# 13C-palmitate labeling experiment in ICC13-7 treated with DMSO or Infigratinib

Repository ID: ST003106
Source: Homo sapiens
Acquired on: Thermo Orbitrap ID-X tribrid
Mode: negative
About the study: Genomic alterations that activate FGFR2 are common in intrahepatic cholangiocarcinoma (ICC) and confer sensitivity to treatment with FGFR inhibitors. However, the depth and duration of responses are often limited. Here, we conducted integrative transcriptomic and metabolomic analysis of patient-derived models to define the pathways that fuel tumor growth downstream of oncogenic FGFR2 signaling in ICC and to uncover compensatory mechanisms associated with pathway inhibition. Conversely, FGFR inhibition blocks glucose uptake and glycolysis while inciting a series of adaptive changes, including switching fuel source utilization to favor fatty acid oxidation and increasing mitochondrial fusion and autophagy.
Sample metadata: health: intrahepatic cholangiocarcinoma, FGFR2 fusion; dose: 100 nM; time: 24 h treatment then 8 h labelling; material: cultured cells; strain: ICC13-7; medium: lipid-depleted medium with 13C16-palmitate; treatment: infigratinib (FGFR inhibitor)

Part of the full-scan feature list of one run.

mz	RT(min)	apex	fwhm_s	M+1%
185.118	2.74	6.0e5	6	13
173.118	2.74	5.7e5	12	-
171.066	2.74	4.8e5	7	-
157.051	2.74	3.9e5	7	9
185.082	2.74	2.4e5	11	-
137.091	2.74	1.5e5	6	-
285.171	2.74	1.2e5	37	-
195.066	2.74	9.1e4	12	-
114.031	2.75	6.0e5	9	-
153.023	2.75	2.9e5	11	-
176.021	2.75	2.7e5	4	-
147.066	2.75	1.4e5	7	-
117.056	2.78	9.8e5	3	5
173.082	2.78	3.6e5	11	-
133.051	2.78	3.5e5	3	5
169.018	2.78	2.6e5	4	-
157.123	2.78	1.9e5	7	-
158.082	2.78	1.8e5	4	10
103.076	2.78	1.5e5	10	-
132.075	2.78	1.4e5	9	5
216.854	2.78	1.3e5	33	-
153.982	2.78	9.2e4	7	-
118.927	2.78	8.8e4	7	-
128.018	2.78	8.6e4	7	-
116.928	2.79	9.3e5	9	-
157.051	2.79	4.5e5	7	8
175.043	2.79	3.0e5	9	-
173.082	2.79	1.2e5	8	-
115.051	2.81	1.3e6	7	5
139.007	2.81	1.0e6	6	-
204.034	2.81	8.9e5	9	13
87.045	2.81	8.1e5	11	-
214.145	2.81	4.4e5	11	11
171.066	2.81	3.8e5	8	11
129.092	2.81	2.6e5	23	-
153.982	2.81	2.2e5	6	-
125.024	2.81	2.0e5	6	-
158.082	2.81	1.8e5	6	10
116.930	2.81	1.7e5	11	-
94.982	2.81	1.6e5	24	-
169.123	2.81	1.2e5	27	-
128.018	2.81	1.2e5	15	-
229.018	2.81	1.2e5	9	-
155.071	2.81	1.1e5	15	-
229.039	2.81	9.9e4	9	-
219.124	2.81	9.5e4	16	-
249.023	2.81	9.3e4	13	-
113.024	2.81	8.5e4	3	-
220.028	2.81	8.0e4	11	-
116.080	2.83	5.5e5	15	4
159.066	2.83	4.3e5	13	-
176.021	2.83	4.0e5	10	24
102.064	2.83	8.8e4	9	-
137.024	2.83	8.3e4	9	-
134.895	2.85	9.9e5	9	-
159.103	2.85	9.5e5	8	10
117.056	2.85	8.8e5	8	5
128.933	2.85	5.6e5	7	-
71.050	2.85	4.8e5	9	-
103.040	2.85	3.1e5	4	-
141.924	2.85	2.7e5	20	-
147.066	2.85	2.4e5	7	-
99.045	2.85	2.2e5	26	-
203.093	2.85	1.6e5	46	-
85.004	2.85	1.3e5	13	-
169.087	2.85	1.1e5	13	-
231.110	2.85	1.1e5	13	-
145.051	2.85	1.0e5	12	-
198.513	2.85	9.8e4	18	-
163.007	2.85	9.7e4	6	-
131.072	2.87	4.5e5	5	-
155.108	2.87	1.7e5	5	-
141.056	2.87	1.5e5	7	-
74.991	2.89	8.9e5	7	-
115.051	2.89	8.3e5	7	8
143.071	2.89	5.6e5	16	-
157.087	2.89	2.6e5	8	-
215.038	2.89	2.3e5	11	-
206.033	2.89	1.4e5	20	-
192.067	2.89	1.2e5	5	-
157.037	2.89	1.2e5	18	-
176.043	2.89	8.8e4	35	-
123.045	2.89	8.8e4	9	-
76.970	2.93	1.6e6	9	-
93.001	2.93	3.5e5	11	-
103.040	2.93	2.4e5	7	8
155.108	2.93	2.0e5	4	-
190.054	2.93	1.9e5	3	-
92.022	2.93	1.9e5	11	-
161.082	2.93	1.6e5	4	11
93.019	2.93	1.3e5	9	-
118.927	2.93	9.5e4	17	-
242.103	2.93	9.3e4	13	-
213.078	2.93	9.0e4	40	-
175.043	2.94	1.4e6	8	-
175.098	2.94	4.2e5	20	9
187.098	2.94	3.5e5	26	-
149.001	2.94	3.1e5	6	4
189.113	2.94	2.9e5	9	12
143.108	2.94	2.7e5	23	-
157.123	2.94	1.9e5	7	-
153.023	2.94	1.7e5	4	-
184.065	2.94	9.1e4	13	-
131.071	2.96	7.0e5	15	-
163.060	2.96	3.9e5	13	-
121.030	2.96	2.6e5	4	-
169.098	2.96	8.2e4	11	-
190.054	2.98	3.5e5	7	14
147.066	2.98	2.5e5	7	-
128.933	2.98	2.3e5	9	-
161.082	2.98	1.6e5	9	11
175.043	3.00	1.4e6	4	-
183.016	3.00	1.2e6	8	2
149.987	3.00	7.8e5	9	-
281.938	3.00	4.7e5	11	11
207.069	3.00	4.0e5	31	9
171.103	3.00	3.3e5	11	-
183.012	3.00	2.4e5	4	-
171.066	3.00	2.2e5	17	-
155.108	3.00	1.7e5	12	-
272.136	3.00	1.3e5	15	-
113.061	3.00	1.3e5	10	-
187.061	3.00	1.3e5	9	8
179.012	3.00	1.1e5	7	-
149.001	3.01	4.8e5	7	3
159.066	3.01	3.8e5	13	-
113.024	3.01	3.5e5	17	7
136.892	3.01	3.3e5	41	-
126.936	3.01	2.8e5	14	-
129.056	3.01	2.1e5	7	-
175.043	3.04	1.4e6	4	-
113.024	3.04	4.0e5	7	6
183.012	3.04	1.7e5	8	-
157.123	3.04	1.5e5	11	-
157.087	3.04	1.5e5	20	-
153.023	3.04	1.4e5	6	-
96.977	3.04	1.1e5	40	-
365.033	3.04	9.3e4	9	-
135.895	3.05	1.1e5	31	-
147.066	3.07	2.2e5	11	-
190.054	3.07	1.3e5	8	-
69.035	3.07	8.1e4	17	-
134.895	3.09	1.1e6	13	-
189.113	3.09	1.3e5	7	-
101.061	3.11	1.5e6	9	-
175.043	3.11	1.3e6	13	-
80.965	3.11	2.8e5	9	-
193.070	3.11	1.6e5	8	-
158.082	3.11	1.4e5	24	-
133.992	3.12	1.5e6	12	4
116.929	3.12	1.2e6	8	-
129.056	3.12	1.1e6	4	7
145.051	3.12	1.3e5	7	13
117.056	3.15	1.6e6	10	4
134.895	3.15	1.0e6	9	-
141.092	3.15	2.6e5	26	-
141.924	3.15	1.9e5	9	-
115.078	3.15	1.1e5	6	-
151.088	3.15	1.1e5	6	-
85.066	3.15	8.8e4	15	-
192.067	3.16	9.2e5	8	-
129.056	3.18	1.4e6	11	8
248.023	3.18	2.7e5	13	8
149.987	3.18	1.7e5	10	-
163.060	3.18	1.1e5	9	-
87.009	3.18	8.8e4	9	-
116.929	3.20	1.1e6	5	-
159.066	3.20	3.4e5	9	-
157.051	3.20	2.9e5	9	-
145.051	3.20	2.2e5	4	7
136.991	3.20	1.3e5	4	-
159.103	3.22	1.0e6	7	6
172.062	3.22	3.6e5	3	8
178.051	3.22	1.4e5	7	-
127.040	3.22	1.4e5	6	-
153.023	3.22	1.2e5	4	-
151.007	3.22	8.4e4	6	-
134.895	3.23	3.8e5	7	-
133.993	3.23	3.0e5	11	-
131.072	3.23	1.7e5	7	-
169.018	3.25	6.0e5	7	4
172.062	3.25	4.6e5	4	6
198.036	3.25	2.8e5	12	21
241.073	3.25	2.0e5	15	14
145.051	3.25	2.0e5	7	-
194.906	3.25	9.1e4	6	-
129.092	3.25	8.5e4	8	-
131.071	3.27	3.6e5	15	-
178.051	3.29	1.6e6	8	9
76.970	3.29	1.6e6	15	-
134.895	3.29	1.2e6	26	-
101.061	3.29	1.1e6	7	-
87.045	3.29	9.0e5	7	-
117.056	3.29	6.6e5	7	-
73.030	3.29	5.9e5	9	-
159.103	3.29	5.8e5	4	-
117.929	3.29	4.4e5	15	-
157.051	3.29	3.9e5	9	-
147.066	3.29	3.4e5	7	-
143.071	3.29	2.0e5	11	-
186.063	3.29	1.9e5	3	-
200.129	3.29	1.7e5	9	-
371.059	3.29	1.4e5	16	20
94.030	3.29	1.4e5	11	-
121.028	3.29	1.3e5	7	-
135.895	3.29	1.2e5	15	-
99.009	3.29	1.1e5	9	-
171.066	3.29	1.0e5	7	-
206.049	3.29	9.5e4	11	-
118.927	3.29	9.4e4	31	-
213.078	3.29	9.3e4	24	-
182.013	3.31	1.4e6	10	-
159.066	3.31	3.6e5	9	-
141.924	3.31	2.4e5	13	-
82.954	3.33	9.4e5	7	-
209.046	3.33	3.3e5	11	9
84.951	3.33	2.4e5	11	-
145.051	3.33	2.3e5	13	-
176.039	3.33	1.6e5	3	11
79.957	3.33	1.6e5	11	-
143.035	3.33	1.4e5	9	11
95.952	3.33	1.0e5	9	-
127.076	3.34	1.8e5	9	-
144.067	3.34	9.3e4	5	-
234.081	3.37	9.7e5	9	9
236.087	3.37	6.3e5	9	-
198.036	3.37	3.0e5	8	-
161.082	3.37	1.8e5	15	-
243.146	3.37	1.3e5	11	-
171.114	3.37	1.1e5	9	-
137.072	3.37	9.7e4	3	-
122.061	3.37	9.0e4	4	-
212.002	3.37	8.4e4	7	-
175.044	3.38	2.2e5	5	-
117.929	3.38	8.2e4	7	-
129.056	3.40	1.0e6	4	9
192.067	3.40	5.0e5	7	-
176.039	3.40	4.5e5	6	4
199.025	3.40	3.3e5	8	-
178.051	3.40	3.1e5	4	-
156.052	3.40	3.0e5	4	-
187.109	3.40	2.2e5	10	-
159.103	3.40	1.9e5	7	-
115.040	3.40	1.8e5	5	-
184.009	3.40	1.8e5	10	-
204.036	3.40	1.3e5	11	-
144.103	3.40	1.3e5	8	-
137.072	3.40	1.3e5	4	-
149.987	3.40	1.2e5	8	-
211.061	3.40	1.2e5	9	-
96.970	3.40	1.0e5	53	-
229.018	3.40	1.0e5	9	-
143.035	3.40	9.1e4	8	18
188.035	3.40	9.1e4	4	-
109.041	3.42	9.6e4	5	-
87.009	3.44	1.5e6	7	-
131.071	3.44	1.4e6	4	4
127.076	3.44	1.0e6	11	7
133.087	3.44	9.7e5	4	3
166.018	3.44	9.2e5	4	-
262.579	3.44	7.0e5	9	-
75.009	3.44	6.9e5	7	-
187.098	3.44	6.8e5	4	9
227.090	3.44	6.5e5	9	-
159.066	3.44	6.2e5	7	7
192.049	3.44	5.4e5	7	-
147.066	3.44	4.9e5	5	5
175.098	3.44	4.9e5	4	6
155.057	3.44	4.9e5	5	-
242.013	3.44	4.8e5	9	-
303.142	3.44	4.7e5	9	-
201.023	3.44	4.4e5	7	-
188.093	3.44	4.3e5	4	-
171.103	3.44	4.2e5	7	-
301.163	3.44	4.1e5	9	-
344.169	3.44	4.0e5	11	-
144.067	3.44	3.9e5	6	10
211.098	3.44	3.8e5	11	-
270.096	3.44	3.5e5	9	-
161.082	3.44	3.5e5	7	7
192.017	3.44	3.1e5	5	-
177.057	3.44	2.9e5	6	14
137.036	3.44	2.7e5	4	-
229.069	3.44	2.5e5	9	-
187.084	3.44	2.5e5	7	-
229.131	3.44	2.3e5	11	-
217.108	3.44	2.1e5	9	-
178.018	3.44	1.9e5	4	-
299.122	3.44	1.9e5	13	-
157.087	3.44	1.8e5	7	-
89.024	3.44	1.8e5	33	-
83.050	3.44	1.6e5	9	-
457.227	3.44	1.6e5	11	-
105.056	3.44	1.6e5	4	-
385.195	3.44	1.5e5	11	-
197.082	3.44	1.3e5	5	-
155.002	3.44	1.3e5	4	-
164.050	3.44	1.2e5	3	29
178.065	3.44	1.2e5	5	15
164.002	3.44	1.2e5	4	-
272.137	3.44	1.2e5	11	-
239.093	3.44	1.1e5	9	-
189.077	3.44	1.1e5	7	-
231.135	3.44	1.1e5	7	-
101.024	3.44	9.3e4	8	-
415.206	3.44	8.5e4	9	-
144.030	3.44	8.1e4	6	-
175.043	3.45	1.4e6	15	9
145.087	3.45	1.1e6	5	6
122.044	3.45	1.1e6	4	4
197.028	3.45	9.6e5	4	-
143.071	3.45	5.5e5	4	8
143.057	3.45	4.6e5	20	-
157.051	3.45	3.9e5	7	6
173.082	3.45	3.0e5	6	13
189.113	3.45	2.4e5	5	-
185.013	3.45	2.2e5	7	-
171.057	3.45	2.2e5	4	15
169.098	3.45	2.0e5	13	-
190.054	3.45	1.8e5	4	17
139.051	3.45	1.7e5	4	-
178.047	3.45	1.6e5	4	-
192.026	3.45	1.4e5	4	-
171.066	3.45	1.4e5	9	-
172.098	3.45	1.4e5	13	-
106.981	3.45	1.3e5	3	-
114.031	3.45	1.2e5	10	-
169.087	3.45	1.1e5	5	-
187.061	3.45	1.0e5	9	-
157.123	3.45	1.0e5	23	-
162.069	3.45	1.0e5	4	-
154.051	3.45	8.5e4	4	-
129.019	3.45	8.4e4	4	-
183.012	3.45	8.3e4	5	-
134.896	3.45	8.1e4	7	-
149.044	3.48	1.2e6	4	-
258.096	3.48	1.1e6	7	6
131.071	3.48	1.0e6	5	6
141.056	3.48	6.6e5	6	-
207.069	3.48	6.3e5	9	-
184.020	3.48	6.2e5	3	-
215.090	3.48	5.8e5	11	-
213.012	3.48	5.1e5	6	-
180.034	3.48	3.3e5	3	-
373.195	3.48	3.1e5	9	12
296.082	3.48	2.5e5	6	-
416.201	3.48	2.3e5	11	-
100.004	3.48	2.0e5	4	-
332.169	3.48	1.9e5	9	-
375.174	3.48	1.8e5	13	15
428.201	3.48	8.7e4	11	-
123.056	3.48	8.5e4	4	-
129.092	3.48	8.3e4	13	-
138.056	3.48	8.2e4	5	-
166.051	3.48	8.1e4	6	-
119.071	3.49	1.5e6	4	4
158.082	3.49	9.3e4	11	-
193.054	3.49	8.1e4	7	-
73.030	3.51	6.1e5	9	-
149.044	3.51	3.5e5	3	-
157.051	3.51	3.1e5	20	-
145.051	3.51	1.7e5	6	-
186.063	3.51	1.5e5	3	-
172.098	3.51	1.0e5	6	12
116.930	3.51	9.5e4	9	-
134.049	3.51	9.5e4	3	-
176.043	3.51	9.3e4	7	15
131.072	3.53	4.2e5	4	-
117.056	3.53	3.7e5	4	-
101.061	3.53	2.4e5	6	-
192.067	3.53	2.3e5	4	-
141.924	3.53	2.2e5	11	-
117.929	3.53	2.0e5	12	-
129.019	3.53	1.4e5	9	6
135.945	3.53	1.3e5	31	-
100.986	3.53	8.1e4	5	-
212.075	3.55	9.9e5	105	-
103.040	3.55	1.7e5	29	-
403.120	3.55	1.3e5	11	-
134.895	3.56	6.0e5	6	-
136.892	3.56	2.3e5	9	-
159.066	3.56	1.7e5	7	-
192.067	3.58	2.3e5	7	-
96.977	3.58	1.0e5	134	-
157.123	3.58	9.3e4	7	19
115.076	3.60	6.0e5	11	-
129.019	3.60	1.8e5	11	5
100.986	3.60	1.0e5	4	-
115.004	3.60	1.0e5	4	-
161.914	3.60	9.8e4	9	-
101.061	3.62	3.5e5	11	-
71.025	3.62	2.2e5	29	-
130.051	3.62	1.2e5	4	5
176.043	3.62	8.8e4	20	21
141.924	3.63	2.1e5	11	-
194.906	3.63	1.2e5	9	-
194.049	3.63	1.1e5	7	-
131.071	3.66	1.6e5	17	-
133.992	3.66	1.1e5	16	5
119.071	3.67	9.5e5	9	-
